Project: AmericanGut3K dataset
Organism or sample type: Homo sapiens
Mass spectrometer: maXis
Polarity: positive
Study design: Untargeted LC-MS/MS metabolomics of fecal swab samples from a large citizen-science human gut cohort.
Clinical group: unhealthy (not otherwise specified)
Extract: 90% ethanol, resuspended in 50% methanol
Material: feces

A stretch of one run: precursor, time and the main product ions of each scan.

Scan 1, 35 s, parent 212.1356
98.060:4 106.094:6 109.100:4 125.054:6 125.985:5 126.077:4 131.993:3 144.002:8 150.967:4 154.078:4 155.004:4 166.116:4 167.118:21 181.061:5 195.115:100 196.055:6 196.112:7 212.139:80

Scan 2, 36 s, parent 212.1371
84.957:4 97.075:2 98.056:1 115.091:3 124.111:2 125.052:2 125.072:3 126.069:3 133.102:2 140.995:2 146.990:2 148.975:1 149.991:3 167.116:5 169.078:2 174.051:3 181.103:2 194.099:2 195.113:100 196.115:11 212.140:83

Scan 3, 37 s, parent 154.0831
110.040:21 111.040:23 116.932:19 117.935:13 136.014:100 142.968:21

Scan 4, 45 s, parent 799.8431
176.124:8 181.131:7 312.101:10 377.467:8 404.040:10 404.926:9 413.963:7 425.496:11 466.406:7 487.445:8 555.474:7 559.894:8 561.163:7 563.557:9 595.929:7 645.884:10 659.190:10 670.469:7 705.859:8 710.134:10 778.868:10 799.844:100

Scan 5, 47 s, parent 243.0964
84.046:5 86.059:34 87.062:3 114.055:3 126.007:3 132.047:3 140.067:3 141.066:9 160.021:3 169.097:12 170.100:3 178.975:2 184.879:3 197.091:49 198.080:2 202.860:2 203.972:2 212.095:2 221.038:2 225.087:100 226.089:17 243.099:32

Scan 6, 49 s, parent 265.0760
115.969:11 153.077:11 157.044:6 175.000:11 200.126:9 237.063:5 239.882:8 246.128:6 265.077:100

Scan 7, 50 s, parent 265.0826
88.046:8 129.976:12 132.007:5 133.022:10 174.097:8 182.126:12 189.064:7 218.117:7 246.133:8 247.917:6 265.080:100

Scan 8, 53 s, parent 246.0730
89.876:7 116.030:6 123.046:7 124.998:10 126.011:100 156.023:14 170.041:7 179.021:9 197.096:6 198.018:6 198.969:10 225.083:5 227.057:8 227.100:10 239.957:7

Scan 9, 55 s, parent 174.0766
74.930:82 124.956:61 149.946:82 155.966:96 156.974:100 163.010:100

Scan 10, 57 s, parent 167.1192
84.957:47 89.061:6 102.968:8 118.939:5 125.987:48 130.958:6 132.083:6 143.972:6 143.998:5 149.958:6 151.096:10 152.056:7 162.006:6 167.117:100

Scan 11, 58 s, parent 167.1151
84.961:45 99.042:5 102.968:5 107.032:5 119.943:12 123.056:5 125.985:11 130.966:7 133.959:5 137.021:9 139.021:6 148.953:5 149.104:7 151.099:17 162.006:5 167.117:100

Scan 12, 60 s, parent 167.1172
84.959:15 86.944:6 120.072:6 122.093:7 122.939:5 125.983:19 144.000:10 151.097:7 167.116:100

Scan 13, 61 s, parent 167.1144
84.959:66 106.038:8 116.964:8 125.981:16 138.952:7 143.998:22 147.943:7 149.101:9 150.110:8 151.091:10 157.060:6 167.118:100

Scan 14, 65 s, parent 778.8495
277.081:6 297.941:6 313.932:18 331.942:7 386.944:6 386.984:56 387.987:10 404.998:10 413.971:7 422.813:12 439.849:8 440.845:5 468.845:5 496.846:9 531.907:17 540.870:8 541.885:28 542.885:9 558.884:100 559.890:8 686.800:52 759.846:14

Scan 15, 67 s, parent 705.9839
83.021:9 197.037:6 450.187:5 455.988:7 461.845:8 477.983:8 518.028:7 524.956:8 535.733:6 538.011:5 580.981:6 602.005:6 618.433:9 619.958:9 622.029:6 644.013:100 647.023:5 657.986:5 685.961:9 705.984:12

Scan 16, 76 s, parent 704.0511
244.934:5 411.871:6 457.042:5 475.986:7 540.001:7 559.671:5 575.913:5 579.939:5 602.031:18 622.031:6 630.833:8 634.492:5 642.961:6 643.915:5 644.013:100 644.092:10 644.728:7 645.017:19

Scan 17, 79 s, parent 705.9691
82.946:6 84.079:5 186.957:7 286.934:6 301.993:8 329.298:5 371.965:6 399.886:7 480.218:7 517.973:6 518.007:5 524.366:9 538.004:7 541.763:11 546.795:6 583.014:7 602.022:17 605.906:5 618.952:5 623.927:8 644.004:100 645.017:33

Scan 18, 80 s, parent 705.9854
208.971:5 262.949:5 330.986:5 331.953:17 333.944:5 373.017:5 393.962:8 430.101:6 455.983:5 478.788:5 512.073:6 527.211:10 541.196:5 582.014:7 584.911:8 602.028:12 622.020:6 644.020:100 645.014:28 657.057:7 682.539:6 705.990:33

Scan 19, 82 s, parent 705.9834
86.096:7 221.055:8 331.938:8 354.898:9 361.915:5 362.977:8 379.324:8 497.990:7 539.942:6 542.032:6 559.909:5 602.018:5 602.055:9 604.631:5 643.938:7 644.010:100 645.016:12 656.481:10 661.964:5 685.940:5 685.988:5 705.989:28

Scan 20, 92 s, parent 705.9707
86.092:7 165.006:10 253.916:6 269.997:7 392.815:7 394.093:5 395.215:6 444.973:8 485.910:13 542.005:6 546.113:7 555.911:6 602.036:10 622.016:18 642.123:7 644.015:100 645.015:33 645.848:6 647.909:5 705.977:32

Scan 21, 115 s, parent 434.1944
112.006:25 128.089:25 169.097:100 173.038:22 232.989:32 246.124:40 257.199:25 272.133:35 273.151:22 288.062:37 289.161:29 294.934:43 319.182:32 375.079:29 379.017:28 391.160:43 392.190:44 416.179:65 432.296:29 432.377:43

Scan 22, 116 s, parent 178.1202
84.961:4 85.962:5 86.952:4 91.053:4 92.058:6 102.968:5 116.971:5 119.047:10 130.998:4 145.989:5 146.970:3 155.971:11 159.972:6 160.096:4 175.079:5 178.121:100

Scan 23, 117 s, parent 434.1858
86.099:7 113.046:6 139.078:6 158.023:6 184.147:7 212.994:6 224.118:7 235.053:7 240.176:8 323.163:12 332.965:6 343.095:8 361.283:7 366.399:7 372.404:6 382.898:6 390.402:6 395.354:6 407.189:7 417.178:10 418.511:8 434.189:100

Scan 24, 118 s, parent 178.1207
91.056:12 119.049:21 120.053:5 132.903:5 145.975:5 149.018:10 154.941:6 155.971:5 159.971:5 160.990:5 178.123:100

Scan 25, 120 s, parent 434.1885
127.084:5 146.161:5 151.086:5 169.095:11 183.093:5 218.137:6 219.000:4 219.171:4 229.147:4 241.166:5 250.098:4 272.087:4 276.105:6 321.114:5 332.028:4 332.970:4 364.911:5 374.179:4 393.013:4 417.200:5 432.178:6 434.191:100

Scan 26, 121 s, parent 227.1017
84.042:14 116.069:8 126.073:5 136.927:3 156.961:5 158.999:5 163.964:5 179.995:5 181.095:33 181.954:3 186.954:5 201.867:6 204.962:4 208.990:5 209.093:100 210.095:11 223.061:7 227.100:64

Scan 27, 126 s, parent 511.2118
132.064:8 153.066:7 167.045:9 227.093:11 229.116:100 230.120:27 230.773:7 252.039:7 279.144:8 283.101:15 284.110:8 286.140:8 287.139:7 329.960:6 349.076:6 352.175:14 366.192:8 369.074:7 399.104:7 399.136:7 405.085:7 492.230:7

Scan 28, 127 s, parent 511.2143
127.083:8 139.074:6 143.067:6 155.081:15 166.030:7 192.042:6 214.147:8 226.079:15 229.119:100 230.072:7 230.126:6 269.123:10 276.024:6 283.104:24 286.147:11 308.120:6 311.172:8 393.081:11 400.116:9 441.114:6 467.145:7 472.166:9

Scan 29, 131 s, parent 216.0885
98.061:45 115.038:96 132.932:40 136.929:68 137.095:43 159.005:43 165.004:47 169.097:57 170.081:57 171.082:49 198.078:100 202.118:40

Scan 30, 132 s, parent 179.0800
91.054:65 117.058:13 119.048:100 120.054:16 131.026:19 160.050:22 161.024:22 161.072:22 162.125:14 175.150:19 179.083:66

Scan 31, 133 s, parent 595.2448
142.087:10 155.081:9 190.060:12 191.065:9 207.080:7 229.128:8 232.008:10 235.080:40 236.086:11 253.134:10 265.151:7 292.097:12 295.073:24 357.084:11 368.984:14 435.067:8 472.349:12 485.123:11 511.195:13 520.206:10 576.823:7 595.250:100

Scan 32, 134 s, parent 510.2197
127.086:36 155.080:34 181.096:11 197.092:11 199.022:7 225.084:14 229.117:11 230.118:10 241.013:6 269.056:7 286.138:100 287.143:15 332.038:7 350.668:8 351.157:8 364.062:7 379.446:8 388.144:8 415.171:7 470.047:6 508.168:10 510.214:50

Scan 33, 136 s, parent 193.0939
84.082:7 91.052:8 92.058:4 145.929:8 146.053:7 151.951:5 167.936:7 183.041:6 193.097:100

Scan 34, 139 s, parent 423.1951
120.054:7 143.123:9 189.079:7 190.062:15 193.073:15 199.043:8 207.086:6 213.073:6 217.068:7 227.204:10 235.084:73 255.126:8 261.125:12 274.111:8 289.097:11 292.102:18 293.141:7 302.174:8 405.167:12 417.091:7 421.113:10 423.193:100

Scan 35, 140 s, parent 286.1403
85.038:12 110.069:8 113.105:24 132.070:10 141.101:57 142.102:7 143.104:8 169.097:12 186.057:9 200.151:9 209.037:8 210.980:11 211.104:100 212.079:8 212.111:23 223.071:8 225.095:8 234.072:9 243.129:7 249.189:11 265.156:9 286.142:50

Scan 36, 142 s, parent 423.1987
110.071:5 137.032:3 165.081:8 175.065:3 179.088:5 189.076:6 190.061:7 191.023:3 193.072:6 217.072:9 235.082:35 236.086:7 264.105:6 287.008:3 292.101:11 310.104:3 318.071:3 361.150:3 366.151:3 405.192:4 406.178:6 423.197:100

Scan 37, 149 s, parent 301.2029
87.046:1 89.060:14 90.059:1 107.069:3 124.110:2 133.086:27 151.096:2 161.065:2 177.110:10 181.095:1 194.828:1 195.121:4 197.881:2 225.218:1 239.146:4 275.110:1 282.159:2 283.174:100 284.084:1 284.176:15 285.185:1 293.928:2

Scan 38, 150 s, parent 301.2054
87.044:1 89.059:19 131.069:1 133.085:24 134.088:3 177.111:12 195.122:3 221.133:1 239.151:2 283.175:100 284.177:14 285.179:2

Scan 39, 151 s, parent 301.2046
89.059:23 90.061:1 126.044:1 133.086:19 134.093:2 158.113:1 177.112:14 195.123:2 221.135:1 239.150:3 265.068:1 283.175:100 284.178:12 285.178:1

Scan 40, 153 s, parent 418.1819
86.057:11 106.087:5 114.053:4 118.087:5 120.082:5 125.051:4 133.098:4 152.082:4 184.098:6 185.105:4 189.086:100 190.091:14 195.104:4 202.103:15 244.997:4 268.069:4 364.966:4 365.117:5 370.358:5 370.966:6 389.803:5 394.090:4

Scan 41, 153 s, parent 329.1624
86.095:9 87.043:27 89.064:6 103.037:77 106.044:6 107.068:7 132.071:8 133.083:14 147.062:9 157.075:8 161.079:6 163.101:13 169.000:6 180.180:8 191.099:9 207.131:7 232.104:7 235.119:22 265.096:9 265.131:100 283.183:7 311.132:73

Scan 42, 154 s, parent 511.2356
128.067:8 138.054:9 154.089:10 175.004:8 190.897:11 197.128:13 199.037:11 213.989:10 229.029:9 268.055:8 311.086:8 333.042:9 333.105:8 349.184:9 350.188:11 389.425:10 408.211:9 412.176:8 427.192:8 441.666:11 509.163:41 511.230:100

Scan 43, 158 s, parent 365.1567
189.129:1 305.156:9 306.160:4 363.117:2 363.162:100 365.160:23

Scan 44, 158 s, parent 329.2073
87.043:2 89.059:87 90.060:2 91.076:3 107.067:2 133.085:100 134.090:10 135.090:3 175.092:2 177.112:36 178.116:8 195.122:2 221.136:7 239.148:5 240.149:2 253.962:1 265.163:2 283.174:7 284.180:1 285.181:1 327.201:80 329.205:6

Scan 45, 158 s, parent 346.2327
87.044:2 89.059:44 90.061:2 133.086:42 134.089:4 177.113:21 178.117:4 195.122:2 221.139:4 239.148:3 265.163:1 283.178:3 284.175:1 327.201:100 328.157:1 328.204:30 329.207:4 344.230:6

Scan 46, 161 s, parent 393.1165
85.100:55 120.081:49 130.064:76 132.066:49 145.017:55 199.054:47 203.070:51 221.066:100 222.034:73 233.072:61 245.070:59 269.995:55 275.885:49 306.124:53 334.963:53 335.098:88 340.197:49 349.163:59 354.672:59 355.075:57 361.704:80 384.158:53

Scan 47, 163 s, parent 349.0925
84.079:14 120.079:19 130.158:12 181.138:18 199.170:15 202.067:14 202.959:35 214.055:11 218.060:12 220.971:100 249.114:14 251.124:12 254.144:12 265.092:11 267.115:11 273.964:16 294.093:17 302.138:16 329.864:18 330.063:14 331.090:61 338.177:17

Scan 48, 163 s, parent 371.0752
87.046:8 89.061:39 90.019:9 103.042:12 131.067:11 133.086:97 147.066:9 155.104:9 177.112:100 178.132:12 191.087:9 221.136:36 242.949:12 272.032:10 284.173:10 298.003:12 309.151:25 327.202:13 329.018:16 355.164:33 369.349:12 371.075:21

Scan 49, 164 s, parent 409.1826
83.038:2 133.109:2 187.110:2 194.121:2 221.032:2 240.067:2 248.148:2 251.077:3 263.135:2 268.022:2 275.891:2 277.095:3 324.317:2 339.236:2 367.078:2 372.227:2 380.992:1 384.071:2 389.240:2 407.099:3 407.187:7 409.184:100

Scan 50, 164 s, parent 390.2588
87.042:1 89.059:36 90.062:2 133.085:41 134.090:3 177.112:19 178.115:2 205.090:1 221.139:5 239.147:1 265.163:2 283.175:3 327.201:5 371.228:100 372.232:23 373.233:4 388.254:16

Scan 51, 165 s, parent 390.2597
87.043:1 89.059:37 90.062:2 131.070:1 133.085:39 134.089:2 177.112:18 178.115:1 195.122:1 205.092:1 221.138:6 222.142:1 265.164:3 283.174:3 327.201:4 371.227:100 372.231:25 373.233:5 388.254:16

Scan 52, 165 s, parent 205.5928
100.990:12 105.066:5 116.069:5 117.034:3 123.113:6 126.040:4 131.046:8 131.084:4 139.052:18 143.001:5 143.050:4 145.015:23 161.065:100 163.025:28 173.088:4 174.070:4 181.038:5 183.077:95 184.082:11 187.027:4 189.041:26 196.084:7

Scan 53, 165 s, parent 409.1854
349.183:11 350.185:2 407.188:100 409.188:7

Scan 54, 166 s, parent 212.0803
84.958:3 126.044:6 127.041:3 127.110:3 133.090:4 136.015:4 139.052:20 145.011:3 146.042:4 148.055:7 152.005:3 152.063:7 161.065:33 163.027:4 174.065:6 182.084:4 183.080:21 189.977:4 190.063:4 195.119:3 207.051:3 212.080:100

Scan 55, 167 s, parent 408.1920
349.182:59 350.186:7 408.191:100

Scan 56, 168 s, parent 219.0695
81.069:7 97.023:8 100.991:8 103.033:9 118.992:7 126.045:9 132.101:7 139.046:8 145.013:7 159.121:5 161.068:8 166.944:5 177.064:12 177.872:5 181.060:17 188.116:8 189.038:8 190.068:24 194.942:5 195.055:9 203.066:9 219.070:100

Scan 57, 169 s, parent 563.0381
93.051:2 156.010:4 173.091:1 235.980:2 253.994:2 271.029:5 273.003:1 273.029:2 276.699:1 293.013:100 294.018:13 295.012:12 299.095:1 299.976:1 308.980:2 311.020:6 345.005:1 351.123:2 363.009:2 435.500:1 560.305:1

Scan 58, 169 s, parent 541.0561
92.047:1 108.044:1 116.027:2 156.011:44 157.016:3 158.007:3 227.105:1 271.032:100 271.114:1 272.033:13 273.025:7

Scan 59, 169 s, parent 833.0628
156.009:1 271.030:3 293.014:100 294.016:14 295.009:9 296.013:1 311.024:4 563.039:14 564.043:4 565.034:3 566.038:1

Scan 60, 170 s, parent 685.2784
89.059:15 133.085:21 134.088:2 156.011:10 177.111:10 178.116:1 221.136:4 271.030:8 273.036:1 327.201:1 415.254:100 416.257:18 417.259:5

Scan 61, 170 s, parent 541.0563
92.050:2 108.044:2 116.027:4 156.011:44 157.015:2 158.012:1 227.103:3 271.032:100 272.032:11 273.030:13 274.027:3

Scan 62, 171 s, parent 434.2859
87.043:2 89.059:27 90.062:1 131.070:1 133.085:34 134.088:2 177.111:20 178.115:2 221.138:7 265.164:3 283.176:1 309.192:2 327.200:3 371.227:3 415.254:100 416.257:24 417.259:6 432.280:32 434.283:2

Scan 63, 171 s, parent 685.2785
87.044:2 89.059:22 91.077:1 133.084:22 134.089:2 156.011:6 177.108:8 178.116:1 221.139:7 239.156:1 265.164:3 271.030:14 272.036:3 309.194:1 327.194:3 371.228:2 415.253:100 416.256:26 417.259:4 418.258:2 507.522:1 516.002:1
